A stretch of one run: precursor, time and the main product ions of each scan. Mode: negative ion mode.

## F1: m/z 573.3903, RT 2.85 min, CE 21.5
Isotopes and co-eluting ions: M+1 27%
mz;Abund
57.0422;5.26
288.2928;72.17
513.3690;100.00

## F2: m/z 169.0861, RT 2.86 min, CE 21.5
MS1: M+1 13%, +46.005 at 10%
mz;Abund
70.0642;52.05
71.0487;7.81
97.0643;5.46
125.0959;100.00
141.0912;4.57
164.8849;4.63
169.0862;49.51

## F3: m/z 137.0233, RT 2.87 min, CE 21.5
mz;Abund
72.0244;13.87
93.0330;84.24
111.1116;14.80
137.0235;100.00

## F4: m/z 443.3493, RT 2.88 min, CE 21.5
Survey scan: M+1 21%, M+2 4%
mz;Abund
75.0072;6.66
102.0546;100.00
103.0022;9.63
213.0017;5.61
286.3239;5.51
339.3384;8.29

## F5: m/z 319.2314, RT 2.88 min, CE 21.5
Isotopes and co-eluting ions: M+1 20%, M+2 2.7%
mz;Abund
79.9526;1.35
79.9569;1.51
243.8130;0.95
275.7856;0.75
319.2313;100.00

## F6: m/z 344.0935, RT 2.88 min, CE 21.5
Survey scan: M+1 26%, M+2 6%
mz;Abund
55.8916;5.52
84.8810;5.78
95.1168;5.55
99.9244;61.91
100.9322;17.98
115.9195;41.85
116.9270;8.29
144.9224;39.18
147.9206;8.39
148.9172;7.30
149.9358;60.25
193.9265;37.82
194.9243;6.67
198.1254;5.91
209.8678;13.51
231.8870;6.19
293.8552;5.88
299.0956;100.00

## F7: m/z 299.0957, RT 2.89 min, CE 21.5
mz;Abund
75.0070;2.04
99.9246;2.30
100.9321;2.02
115.9193;2.66
116.9272;15.86
155.1077;1.64
170.1522;1.57
240.8252;1.72
255.1083;2.60
287.0974;1.79
299.0956;100.00

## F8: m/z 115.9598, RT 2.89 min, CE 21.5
mz;Abund
99.9243;100.00
115.9576;5.58

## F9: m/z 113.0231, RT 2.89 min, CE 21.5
mz;Abund
68.9943;100.00
69.0168;4.50

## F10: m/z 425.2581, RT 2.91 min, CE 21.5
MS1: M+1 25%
mz;Abund
51.9220;1.11
70.2010;11.47
71.8299;1.21
193.7954;1.38
270.5826;1.24
425.2577;100.00

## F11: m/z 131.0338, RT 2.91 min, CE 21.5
mz;Abund
72.0082;5.51
85.0643;10.28
87.0437;32.10
98.9375;9.71
99.9243;34.57
113.9249;100.00
131.0338;8.62

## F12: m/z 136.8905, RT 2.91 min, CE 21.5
mz;Abund
93.0331;13.88
93.0440;1.81
109.0636;1.27
136.8905;100.00

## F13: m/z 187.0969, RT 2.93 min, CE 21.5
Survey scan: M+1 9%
mz;Abund
59.0122;2.09
66.8808;1.41
70.9063;8.35
98.9380;1.85
99.9245;3.31
100.9320;1.95
101.9377;1.59
113.9247;5.13
115.9193;3.26
116.9273;2.46
125.0959;46.48
126.0996;2.33
141.1266;2.35
142.8972;5.96
143.8978;4.13
158.8921;4.65
159.8926;7.33
169.0857;1.54
187.0968;100.00

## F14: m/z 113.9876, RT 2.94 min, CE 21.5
mz;Abund
68.9942;100.00
69.9976;71.90
97.9297;48.55
113.9876;19.39

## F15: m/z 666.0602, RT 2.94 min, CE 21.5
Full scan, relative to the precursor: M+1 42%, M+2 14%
mz;Abund
74.0085;4.53
260.8496;3.34
285.0037;4.17
666.0604;100.00

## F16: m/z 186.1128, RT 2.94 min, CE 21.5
mz;Abund
69.9260;37.52
69.9302;8.66
99.9243;4.68
116.9274;5.05
125.0958;63.43
127.8886;10.06
128.0832;4.23
129.0792;3.63
141.9040;9.12
142.8962;5.50
158.8923;12.57
186.1127;100.00

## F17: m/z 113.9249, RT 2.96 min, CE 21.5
mz;Abund
68.9943;20.40
69.9976;19.59
97.9298;10.45
113.9249;100.00

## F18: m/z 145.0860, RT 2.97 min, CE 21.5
mz;Abund
99.9243;7.11
100.9322;75.59
101.9324;8.34
115.9194;100.00
116.9194;10.98
116.9272;6.25

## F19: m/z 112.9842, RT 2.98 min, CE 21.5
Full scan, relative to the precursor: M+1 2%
mz;Abund
68.9943;100.00
112.9842;9.39

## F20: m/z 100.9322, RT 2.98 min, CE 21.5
mz;Abund
83.9294;0.75
100.9322;100.00

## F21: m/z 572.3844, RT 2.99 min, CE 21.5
mz;Abund
56.9304;5.05
287.2866;37.26
288.2928;11.31
512.3625;100.00
513.3693;23.75

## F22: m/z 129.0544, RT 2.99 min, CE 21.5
mz;Abund
55.9144;25.71
84.9368;31.35
84.9837;60.01
85.0279;70.70
99.9243;100.00
116.9269;29.69
129.0548;37.38

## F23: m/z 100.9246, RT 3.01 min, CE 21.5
mz;Abund
99.9244;39.48
100.8984;0.65
100.9246;39.99
100.9322;100.00

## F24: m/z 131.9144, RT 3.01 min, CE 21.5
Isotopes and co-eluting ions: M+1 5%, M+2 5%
mz;Abund
99.9243;8.33
100.9323;5.01
115.9194;100.00

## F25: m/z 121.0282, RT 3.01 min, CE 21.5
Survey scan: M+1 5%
mz;Abund
57.0680;2.06
70.9807;11.18
77.8857;1.92
94.0281;4.58
121.0282;100.00

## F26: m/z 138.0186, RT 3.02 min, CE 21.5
mz;Abund
108.0201;9.09
138.0184;100.00

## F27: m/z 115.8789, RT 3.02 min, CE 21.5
mz;Abund
99.9243;100.00
115.8766;5.12

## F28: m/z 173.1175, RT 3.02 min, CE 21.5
mz;Abund
71.0443;9.62
85.9451;7.10
99.9243;83.20
100.9322;33.45
101.9401;5.43
111.0802;26.00
115.9194;84.03
116.9272;100.00
129.8778;6.38
129.9351;17.79
147.9458;3.53
173.1173;32.76

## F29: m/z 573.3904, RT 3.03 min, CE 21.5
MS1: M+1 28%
mz;Abund
57.0423;5.70
288.2927;39.18
513.3691;100.00

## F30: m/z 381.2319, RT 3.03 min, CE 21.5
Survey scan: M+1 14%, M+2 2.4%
mz;Abund
69.1625;6.32
381.2318;100.00

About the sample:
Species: Solanum lycopersicum
MS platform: Thermo Q Exactive Plus Orbitrap
Preparation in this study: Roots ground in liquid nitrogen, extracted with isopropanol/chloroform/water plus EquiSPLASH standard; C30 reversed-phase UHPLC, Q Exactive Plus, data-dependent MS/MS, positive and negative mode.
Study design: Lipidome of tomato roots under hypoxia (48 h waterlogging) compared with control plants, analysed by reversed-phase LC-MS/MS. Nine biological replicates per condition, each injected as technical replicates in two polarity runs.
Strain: Moneymaker
Material: roots
Treatment: control (no waterlogging)
Method: C30 reversed phase, negative mode
Extract: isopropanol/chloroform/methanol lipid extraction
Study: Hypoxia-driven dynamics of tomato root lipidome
